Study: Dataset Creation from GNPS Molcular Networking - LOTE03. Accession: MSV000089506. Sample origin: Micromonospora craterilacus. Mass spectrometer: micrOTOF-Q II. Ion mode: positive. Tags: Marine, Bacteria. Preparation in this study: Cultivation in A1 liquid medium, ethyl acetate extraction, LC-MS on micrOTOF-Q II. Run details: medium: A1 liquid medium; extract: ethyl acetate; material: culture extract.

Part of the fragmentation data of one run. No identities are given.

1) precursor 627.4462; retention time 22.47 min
325.2159:100 326.2186:20 366.2426:11 327.2213:2 367.2498:2

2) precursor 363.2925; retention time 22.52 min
325.2183:100 105.0656:53 327.2479:52 361.2240:46 303.2292:29 275.1436:25 91.0451:24 330.2106:20 313.2512:20 345.2259:19 268.2193:18 93.0783:17 309.2336:17 103.0437:16 287.2377:16 348.2619:16 297.1814:15 98.0626:15 109.1165:15 302.2046:14 305.9883:14 159.0487:14

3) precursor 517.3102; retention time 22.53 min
517.3105:100 515.3120:3 477.3138:2 358.1664:2 363.1133:2 471.3532:1 369.2151:1 330.2622:1 257.0895:1 355.2479:1 115.0729:1 391.1984:1 448.3524:1 467.3192:1 485.3056:1 315.2181:1 381.2192:1 444.2223:1 281.2141:1 303.2495:1 387.2263:1 313.1856:1

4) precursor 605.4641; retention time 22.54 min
303.2347:100 285.2200:36 304.2335:29 267.2097:8 603.3325:8 286.2260:6 105.0658:5 342.1103:4 109.1058:4 107.0820:4 305.2154:4 268.1960:3 293.2128:3 571.3212:3 414.3301:3 349.1959:3 123.1213:3 344.2709:3 602.2651:3 426.2186:2 451.3002:2 569.3154:2

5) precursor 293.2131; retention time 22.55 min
277.1843:100 275.2069:60 105.0617:56 91.0476:55 107.0544:36 291.2021:36 259.1509:30 123.1149:27 103.0544:25 117.0718:23 104.0436:19 121.0394:19 276.2404:18 95.0710:17 277.0869:17 223.0784:14 115.9826:6 290.0522:6 291.0864:4

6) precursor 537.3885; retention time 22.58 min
523.3752:100 293.2109:94 325.2154:81 535.3148:55 445.3302:38 326.2274:35 95.0497:33 285.1868:27 339.1892:25 487.3388:23 115.0772:22 534.2849:21 327.0987:20 309.2336:19 505.2991:17 323.2060:17 367.2692:16 301.2786:16 117.0942:16 349.2564:16 427.3228:16 295.1356:15

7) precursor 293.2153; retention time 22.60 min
105.0709:100 291.2386:36 277.2084:36 123.0846:33 98.0469:31 274.2193:29 111.0832:26 116.9956:26 263.1009:26 262.0789:25 291.3369:24 103.0541:23 275.0786:23 133.9594:22 261.0656:22 121.0964:21 247.9580:21 115.0678:20 135.1064:19 95.0785:19 276.1131:16 111.9502:16

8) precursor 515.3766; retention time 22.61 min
513.3101:100 454.2900:66 499.3358:54 105.0752:52 265.1812:52 427.3859:48 98.0588:47 369.2355:45 503.3382:39 497.3051:35 314.0891:34 133.0824:33 436.3184:33 470.2073:32 391.3392:31 311.1814:26 381.3094:26 275.1456:25 299.1656:25 91.0563:24 147.1140:24 256.1676:24

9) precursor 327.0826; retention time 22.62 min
327.0833:100 268.2047:38 309.2577:18 311.2162:10 105.0703:9 103.0556:8 281.1603:8 269.2063:7 275.1924:6 110.0654:5 292.2352:5 165.1236:4 129.0977:4 98.9811:4 309.0521:4 122.1356:4 131.0799:4 270.2266:4 276.9013:4 279.2373:4 94.9993:3 135.1357:3

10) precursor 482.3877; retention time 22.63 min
411.3311:100 429.3376:51 412.3375:38 430.3472:21 393.3195:8 394.3227:7 480.3721:7 339.2855:6 413.3260:6 107.0834:6 411.4857:5 105.0798:5 109.0987:5 431.3473:5 371.2683:4 447.2719:4 467.3462:4 401.3427:4 133.1055:4 449.3609:4 313.2404:3 103.0544:3

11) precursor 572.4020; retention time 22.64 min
327.2434:100 328.2446:23 268.2078:18 355.2639:8 570.4086:7 373.2548:6 313.2338:4 285.2159:4 458.2170:4 449.3414:4 345.3148:4 385.2395:3 539.3567:3 122.0779:3 281.2082:3 394.1642:3 547.3455:3 269.2177:3 534.3463:3 409.1476:3 441.2805:3 435.1927:3

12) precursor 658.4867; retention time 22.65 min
101.0612:100 658.4851:96 656.5515:37 339.1815:26 309.2206:24 641.4662:23 643.4895:21 261.0976:19 656.3563:18 399.2369:17 302.1994:16 396.1126:14 459.2604:14 299.0565:13 433.2442:13 467.2958:13 541.2672:13 334.2388:13 655.4087:13 503.3170:12 372.1767:12 456.2705:12

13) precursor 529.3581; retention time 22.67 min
327.2448:100 268.2038:19 328.2461:17 269.2112:6 329.2462:4 285.2267:4 130.0678:3 527.3768:1 527.2874:1

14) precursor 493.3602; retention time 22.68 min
355.2735:100 293.2020:67 491.3111:42 356.2691:28 475.2686:28 309.1914:27 283.1719:27 284.1851:26 109.0923:25 476.3528:25 295.1260:23 416.2850:23 449.2204:23 380.2379:23 274.2428:22 296.2315:20 386.2473:20 460.3833:20 281.1486:19 285.1988:18 473.1382:18 287.0499:17

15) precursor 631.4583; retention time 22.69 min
410.2740:100 327.2398:56 411.2909:45 428.2816:41 335.2238:33 629.4669:32 429.2646:30 434.2828:28 317.2264:26 493.3510:26 281.1910:23 314.2432:22 361.2366:22 441.3226:21 595.3040:21 596.4811:21 614.3259:21 628.4355:21 309.1637:21 350.9305:20 483.3867:20 89.0580:20

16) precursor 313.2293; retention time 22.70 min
279.2334:100 98.9801:32 254.1837:18 109.1016:14 297.2415:14 296.2029:11 119.0823:9 280.2509:9 255.1862:8 261.2195:7 123.1047:7 137.0618:6 277.1694:6 296.2943:6 164.0554:5 285.3140:5 285.1702:5 311.1897:5 104.0601:5 294.2677:5 269.1624:5 111.1151:5

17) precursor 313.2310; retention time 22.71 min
279.2300:100 313.2357:98 98.9817:33 254.1933:27 280.2361:16 109.1053:15 255.1888:14 269.1862:11 295.1389:10 270.1859:10 268.2501:9 311.2161:9 91.0530:9 109.0181:9 178.0811:8 123.1290:8 95.0826:8 105.0797:8 297.2275:7 125.0926:7 151.1128:6 107.0847:6

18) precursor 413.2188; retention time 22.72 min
313.0984:100 314.1066:24 312.0893:17 327.1142:11 411.2062:7 300.1021:5 105.0745:4 411.3227:4 379.2375:4 315.1022:3 293.2228:3 299.0918:3 328.1057:3 291.1827:3 396.2956:3 288.1132:3 301.1337:2 267.0825:2 397.2556:2 395.3412:2 279.1251:2 134.0627:2

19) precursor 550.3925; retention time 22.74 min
513.2888:100 313.2213:72 314.2378:66 299.2671:64 548.3046:63 362.1960:62 349.2227:61 351.2256:55 337.2415:54 291.1816:52 531.2731:49 503.2979:48 413.2792:47 534.3315:47 350.2335:44 301.2065:42 545.7294:42 349.1095:40 342.1876:39 357.2094:39 547.3301:37 99.0804:37

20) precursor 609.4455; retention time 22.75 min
414.2950:100 607.3391:94 327.2482:77 402.1195:72 607.5094:70 574.3925:68 592.3771:65 307.2432:64 471.2626:61 313.2415:60 323.2422:60 559.3674:58 373.2936:53 472.2784:49 489.2814:48 397.3134:47 424.2108:46 409.1788:45 496.3492:45 150.0291:43 111.1226:42 286.0837:42

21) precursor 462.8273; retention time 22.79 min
417.0905:100 409.3120:89 325.1971:85 444.3182:79 308.1070:66 274.0914:63 460.4552:59 460.3629:56 427.3192:55 398.2061:52 337.2418:51 293.2094:48 313.2388:47 401.2376:47 398.3055:46 291.2028:43 416.3486:43 443.2727:43 294.0728:42 267.1709:41 399.1033:40 269.0977:39

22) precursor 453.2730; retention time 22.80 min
399.3278:100 381.3225:72 451.3261:71 400.3187:59 339.2762:52 382.3184:42 144.0794:35 418.2596:31 383.3200:30 417.3408:28 119.0824:23 437.3499:22 130.0665:22 394.2591:20 107.0778:20 369.3435:20 313.2202:19 413.2612:18 381.2036:17 435.2336:16 350.1690:16 376.2820:15

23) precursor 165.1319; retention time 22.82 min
105.0700:100 95.0419:13 103.0519:11 106.0691:5 108.0663:4 94.0412:3 136.0893:2 97.0594:2 105.0068:2 101.0432:1 114.8559:1

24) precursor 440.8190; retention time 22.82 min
380.2607:100 423.3078:94 291.1703:92 259.1312:78 319.2249:77 296.2383:68 387.3282:66 355.2645:62 405.2605:62 372.1490:58 340.2849:50 156.0799:49 289.2586:48 297.2474:48 425.2986:48 438.3988:48 439.2838:47 105.0627:46 346.2751:44 425.1745:43 283.2097:42 289.0580:42

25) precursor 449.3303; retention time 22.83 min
381.3112:100 355.2641:89 415.2854:58 369.2929:58 399.3260:55 397.3085:52 105.0663:49 327.2547:43 373.3037:38 430.2986:36 447.3748:34 337.2608:33 363.3478:32 293.1652:30 381.4311:30 412.3568:28 433.3070:28 371.2505:28 431.2845:28 414.2828:27 107.0861:26 95.0778:25

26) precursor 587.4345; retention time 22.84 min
587.4430:100 585.3704:57 555.3568:56 553.3109:31 293.1847:28 543.3879:28 353.2310:26 550.4564:25 568.3090:24 462.5571:23 168.9487:22 283.1927:22 295.2129:22 327.2238:22 465.2274:22 573.9834:22 97.0644:21 524.4175:20 299.2504:19 309.1206:19 385.2072:19 435.1814:18

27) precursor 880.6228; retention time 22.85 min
285.2457:100 523.4952:66 865.6235:54 472.2790:44 845.4562:42 385.1853:40 313.2780:38 410.3366:38 511.2820:37 556.2996:37 371.2255:36 404.2254:36 611.2496:36 446.2725:35 357.2562:34 441.2674:34 541.5322:34 589.2794:34 367.1314:34 378.2808:34 123.1191:33 325.1984:33

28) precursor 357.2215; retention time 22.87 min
298.1789:100 281.1791:39 340.2392:37 321.2630:34 297.1872:31 275.2462:30 299.2023:27 105.0797:26 355.2875:25 134.0986:23 290.0770:23 355.1841:22 109.0894:20 293.1144:20 111.0685:19 183.1275:19 355.4070:19 339.2480:19 285.2142:18 310.1249:18 339.0976:18 341.1644:18

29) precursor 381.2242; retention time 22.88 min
352.1913:100 381.2220:52 353.1935:29 144.0854:15 379.2740:14 91.0495:8 354.1956:8 115.0576:7 129.0578:6 133.0952:5 347.2465:5 365.1685:5 280.3087:4 364.1856:4 301.1431:4 372.2914:4 110.0572:4 363.2906:4 117.0533:4 300.1980:4 298.2285:4 361.2502:4

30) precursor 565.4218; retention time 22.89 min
430.3033:100 563.3842:81 562.3961:77 337.2341:71 293.2054:69 355.2525:64 368.1883:63 412.2737:63 549.3300:60 282.1785:56 449.2224:55 397.2415:52 431.3076:52 502.3526:50 548.2985:45 486.5615:44 545.2068:43 361.2414:43 381.3374:43 522.2302:43 508.3924:39 344.2560:39

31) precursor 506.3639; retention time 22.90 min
325.1407:100 486.2783:100 469.3230:92 107.0961:90 443.2752:90 415.2404:89 327.2385:85 389.2716:85 282.1828:84 287.1178:81 335.2229:79 487.3087:79 381.1859:75 394.2074:75 503.4312:75 419.1677:73 316.2270:71 473.3136:71 339.2746:70 488.3177:70 504.3676:70 293.2328:67

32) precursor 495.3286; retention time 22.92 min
293.2133:100 294.2159:17 357.2273:12 151.1163:5 339.2168:4 275.1978:4 298.1863:4 321.1949:3 95.0500:3 355.2657:3 297.2076:3 105.0685:2 280.1654:2 295.2182:2 358.2229:2 262.1609:2 340.1991:2 276.2061:2 272.1564:1 493.3110:1 299.1861:1 315.2073:1

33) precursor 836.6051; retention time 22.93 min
820.6095:100 821.5646:68 309.1829:55 480.3943:36 627.2527:34 368.4225:32 351.1035:31 416.2771:31 477.2744:31 517.2837:31 576.1918:31 621.3608:29 557.2445:27 121.0859:27 521.2512:27 524.2575:27 666.5161:27 401.2157:25 462.2773:25 509.0990:25 313.1870:25 395.9977:25

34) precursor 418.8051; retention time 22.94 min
417.2568:100 365.3035:76 98.0580:72 366.3083:70 374.1137:62 113.0008:57 401.2351:57 340.2433:55 259.1826:53 331.0957:52 284.2729:49 295.0178:48 381.3303:48 385.2705:48 400.6703:47 380.3034:46 383.3194:46 360.3251:44 106.0345:42 347.2739:41 321.2206:40 301.1028:39

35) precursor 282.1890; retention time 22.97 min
282.1873:100 130.0674:10 168.0857:4 167.0801:3 254.1919:2 143.0771:2 154.0681:2 156.0888:1 255.1936:1 131.0698:1 129.0695:1 115.0574:1 155.0797:1 128.0614:1 103.0549:1

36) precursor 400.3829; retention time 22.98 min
311.2989:100 400.3830:92 312.2988:21 325.2249:8 326.2396:6 340.2295:5 109.0582:5 95.0549:5 398.3492:4 365.3058:4 343.2508:3 107.0837:3 328.1978:2 295.2622:2 305.2519:2 368.2426:2 165.1409:2 311.8738:2 313.3024:2 385.2922:2 105.0691:2 302.2501:2

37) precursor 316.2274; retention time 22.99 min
316.2282:100 105.0656:4 314.3658:4 91.0508:3 128.0791:3 297.3373:3 102.9413:3 107.9785:3 269.2094:3 277.2158:3 314.1992:3 262.3034:3 135.1068:3 286.2475:3 107.0826:2 313.9338:2 289.1962:2 162.1241:2 273.1882:2 298.2283:2 129.0641:2 148.1207:2

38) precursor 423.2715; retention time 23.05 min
310.2211:100 421.2787:53 371.2979:45 364.2289:37 362.2542:34 346.2181:23 105.0769:21 365.2361:21 363.2611:20 389.3032:19 119.0835:19 114.0531:18 318.2179:17 311.2117:17 367.2609:17 411.0513:16 356.2708:16 372.3073:15 330.1829:15 406.2224:15 97.0562:14 282.1883:14

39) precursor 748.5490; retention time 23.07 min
748.5460:100 731.5159:28 732.5176:12 733.5274:4 309.1920:3 133.0845:2 591.3752:2 441.2722:2 687.5090:2 592.3749:2 467.3510:2 547.3431:2 563.5099:1 363.1931:1 398.2698:1 353.2318:1 543.3325:1 745.4083:1 101.0541:1 449.3466:1 599.4467:1 404.2234:1

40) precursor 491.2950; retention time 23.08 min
402.2287:100 461.2904:94 432.2640:70 489.3169:60 472.3092:55 292.1971:52 286.1822:51 417.2752:49 114.0551:46 313.2269:46 414.2478:42 429.2946:39 269.1585:37 421.3107:37 415.2451:36 426.2922:35 453.2826:35 360.2283:34 403.2735:34 473.2977:34 447.2467:33 444.2830:31

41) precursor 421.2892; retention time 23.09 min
362.2483:100 363.2586:26 105.0724:19 364.2403:16 355.2695:16 269.1670:15 346.2334:14 419.2881:13 334.2255:12 387.3082:12 356.2589:12 103.0502:12 381.0861:12 278.1377:11 119.0836:10 130.0658:10 91.0448:10 378.2057:9 109.0976:8 267.1746:8 133.1033:8 310.2093:8

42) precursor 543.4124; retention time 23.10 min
541.3791:100 453.2875:74 353.2496:70 339.2545:59 527.3195:55 541.2605:53 507.2738:52 295.2077:47 471.3239:45 372.2676:44 510.2527:40 336.2937:39 405.2034:36 454.3308:36 455.2583:36 279.1836:35 335.1932:35 468.1435:35 407.2203:34 158.0877:33 469.3258:33 340.2067:32

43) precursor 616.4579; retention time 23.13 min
355.2603:100 371.2344:80 291.2402:66 599.4382:56 353.2332:45 405.2488:36 613.4347:32 327.1962:31 116.0632:29 373.2617:27 411.2550:27 614.2794:27 614.4584:25 317.2084:25 455.3320:24 408.3383:23 416.2274:22 292.2348:21 309.2134:21 323.1982:21 415.1947:21 471.3259:20

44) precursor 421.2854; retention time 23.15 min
362.2440:100 107.0828:39 133.0919:38 292.1662:37 104.0410:36 369.2748:34 337.2059:33 384.2627:29 419.2977:29 313.2371:29 276.1239:28 364.2344:28 365.2613:27 291.1537:26 272.1132:25 110.0541:24 284.0630:24 393.2383:24 134.1006:23 403.2621:23 279.2804:22 331.1771:22

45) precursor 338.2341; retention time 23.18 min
291.2462:100 338.2340:50 292.2527:33 309.1707:10 319.2558:7 105.0623:6 268.2071:6 275.2152:5 293.2401:5 301.2383:5 302.2176:5 304.2281:4 91.0599:4 119.0835:4 322.1410:4 121.0478:3 336.1602:3 281.1731:3 283.2137:3 99.0730:3 107.0520:3 268.3076:3

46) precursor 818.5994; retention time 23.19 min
603.5258:100 529.3436:97 342.2275:91 531.2735:86 447.3339:76 367.1468:73 341.2482:69 291.2409:66 803.3760:64 393.1007:60 482.3064:58 551.4741:58 419.2769:57 792.5193:57 319.1805:56 337.1155:54 350.1551:53 455.2191:53 345.2115:52 387.1676:52 451.3388:52 581.2204:52

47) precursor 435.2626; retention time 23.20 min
406.2421:100 407.2437:47 291.2468:47 418.2310:41 270.1088:31 433.3006:30 105.0685:23 292.2639:21 279.1852:20 419.2493:17 135.0766:16 107.0756:15 96.0448:15 402.2730:14 416.3382:12 115.0600:11 285.1980:10 274.2233:10 299.1718:10 318.2126:10 373.2949:10 408.2559:10

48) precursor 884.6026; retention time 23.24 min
543.3611:100 489.2979:91 480.2106:80 453.2521:73 631.3279:66 355.3249:65 436.2626:62 326.0511:59 576.3768:59 542.3527:58 335.2550:57 374.1789:57 399.3615:55 485.2660:55 515.4716:55 594.2628:55 381.2936:54 441.2148:54 320.1288:53 460.2808:53 461.2581:53 453.4315:51

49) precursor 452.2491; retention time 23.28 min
422.2380:100 404.2240:74 423.2415:20 405.2241:17 291.2502:16 376.2376:15 434.2334:10 450.2658:8 414.3023:8 105.0712:7 377.2323:7 282.1222:6 406.2352:6 435.2300:6 91.0491:6 270.1170:6 285.1745:5 341.2340:5 386.2222:4 424.2379:4 355.2766:4 339.2895:4

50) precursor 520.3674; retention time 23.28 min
430.2986:100 412.2899:34 431.3035:33 355.2682:13 337.2512:12 413.2875:7 432.3088:7 105.0699:5 119.0812:5 107.0887:3 319.2477:3 356.2636:3 384.2764:3 448.2947:3 338.2557:3 267.1954:2 502.3565:2 291.2447:2 321.1630:2 518.3000:2 133.0974:2 326.2308:2

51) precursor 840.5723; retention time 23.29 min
840.5718:100 436.2580:89 437.2637:55 419.2697:43 824.5834:42 277.2133:33 406.2523:30 825.5377:28 633.3009:23 343.1106:21 531.3303:21 680.6423:21 480.2001:19 283.2600:18 374.2138:17 797.5079:16 392.2059:15 307.1677:14 339.2776:14 579.5423:14 823.5403:14 825.3397:14

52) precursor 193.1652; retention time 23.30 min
109.0910:100 95.0457:52 105.0681:43 93.0709:35 91.0634:26 102.0478:23 111.9453:21 117.0455:20 116.0587:17 123.1089:15 121.0938:15 106.0835:14 102.1083:14 133.1107:13 119.0817:12 103.0529:9 96.9319:8 107.0842:8 97.9269:8 144.0300:7 108.9829:5

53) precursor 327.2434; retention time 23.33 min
268.2044:100 269.2066:19 310.2108:4 293.2602:4 105.0841:3 292.2287:3 325.3137:3 268.7484:3 310.3063:3 156.0750:2 167.0993:2 287.1178:2 283.0359:2 159.1239:2 123.1263:2 115.0685:2 109.0584:2 283.1540:2 123.0684:2 93.0644:2 110.0575:2 107.0826:2

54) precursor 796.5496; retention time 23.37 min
796.5447:100 780.5133:20 779.5170:13 781.5298:6 608.5565:6 607.5682:6 121.0694:5 667.4452:4 379.1467:4 780.7939:4 507.3313:3 539.1697:3 278.2256:3 694.2469:3 357.0302:3 277.2368:3 451.2075:3 396.3501:2 680.4458:2 371.1729:2 483.3055:2 304.2262:2

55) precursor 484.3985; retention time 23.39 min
327.2050:100 467.3587:53 466.3101:48 440.3156:44 328.2219:44 482.3431:36 279.1952:33 415.2746:33 283.1747:31 388.3395:31 330.1936:31 451.2985:29 465.3569:26 337.2149:25 411.2947:25 464.2986:25 105.0574:23 340.2920:23 349.2954:23 367.2910:23 424.2582:22 323.2346:22

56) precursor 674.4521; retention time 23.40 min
537.5024:100 483.2853:63 541.3204:51 425.2198:48 657.3964:45 672.4574:41 310.1395:37 368.1902:34 309.2010:32 353.2150:32 323.1882:30 327.1699:30 382.2673:29 672.3475:27 439.2881:26 609.2346:26 449.2933:25 655.4916:24 407.2591:23 463.1493:23 539.3181:22 106.0907:21

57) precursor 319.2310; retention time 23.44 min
319.2284:100 273.2263:13 105.0657:9 301.2031:9 117.0701:7 119.0852:6 274.2347:6 288.1919:5 285.3357:4 255.1994:4 109.1153:3 261.2286:3 91.0506:3 300.1456:3 262.1506:3 159.1247:3 304.2172:3 95.0828:3 282.2872:3 103.0442:3 317.1971:2 121.1065:2

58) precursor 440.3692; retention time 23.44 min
283.1794:100 423.3263:37 105.0717:36 406.2269:15 405.2567:15 106.0743:13 308.1875:11 387.3081:11 438.2962:11 107.0812:11 422.2821:11 340.3003:11 119.0779:11 341.3087:11 407.2903:11 284.9613:11 379.2583:9 333.2548:9 395.3293:9 398.1198:9 123.0737:9 133.0802:9

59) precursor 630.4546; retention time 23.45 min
441.3257:100 455.2812:79 595.4188:76 577.4219:74 481.3632:65 415.3014:60 283.1115:53 435.3300:52 327.2378:46 405.2934:45 297.1435:43 373.1366:42 628.4484:42 293.1964:41 283.2584:40 367.2657:38 541.3657:37 109.1014:37 627.3499:35 327.1652:35 505.3385:35 309.2285:34

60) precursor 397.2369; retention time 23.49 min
397.2391:100 261.1811:93 379.3185:21 340.2283:17 311.2873:15 123.0591:14 361.2495:11 395.2636:10 359.2624:10 262.1917:9 365.2029:9 108.0625:9 105.0532:9 263.1865:9 351.2260:8 326.2441:8 345.3273:8 273.2204:7 304.2707:7 323.1597:7 317.2266:6 324.2269:6

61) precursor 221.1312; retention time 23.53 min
105.0683:100 115.0574:85 103.0509:69 131.0449:65 117.0609:45 91.0531:36 121.0715:33 108.0533:26 119.0787:21 107.0663:19 179.1035:19 130.0813:18 95.0591:17 144.0977:17 89.0272:16 102.0506:16 104.0467:16 128.0624:16 116.0531:15 133.0835:15 135.1138:14 152.0708:14

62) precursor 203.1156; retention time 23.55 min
115.0554:100 117.0678:58 144.0780:51 91.0504:22 98.0969:22 105.0637:21 116.0938:21 103.0513:15 96.0854:15 123.0889:14 126.0496:13 92.0576:13 106.0635:13 128.0564:12 175.0966:11 107.0914:11 127.0431:10 146.1212:8 143.0797:6 99.0771:6 89.8703:3 119.0774:3

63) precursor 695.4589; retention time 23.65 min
695.4600:100 381.1793:11 619.4186:3 439.2118:2 693.4047:2 407.1121:2 620.4304:2 295.1310:2 316.1861:2 463.2906:2 382.1769:2 491.3716:2 363.1839:2 677.4210:1 692.4244:1 349.1704:1 678.4537:1 283.1588:1 519.3229:1 486.2658:1 391.1806:1 424.2553:1
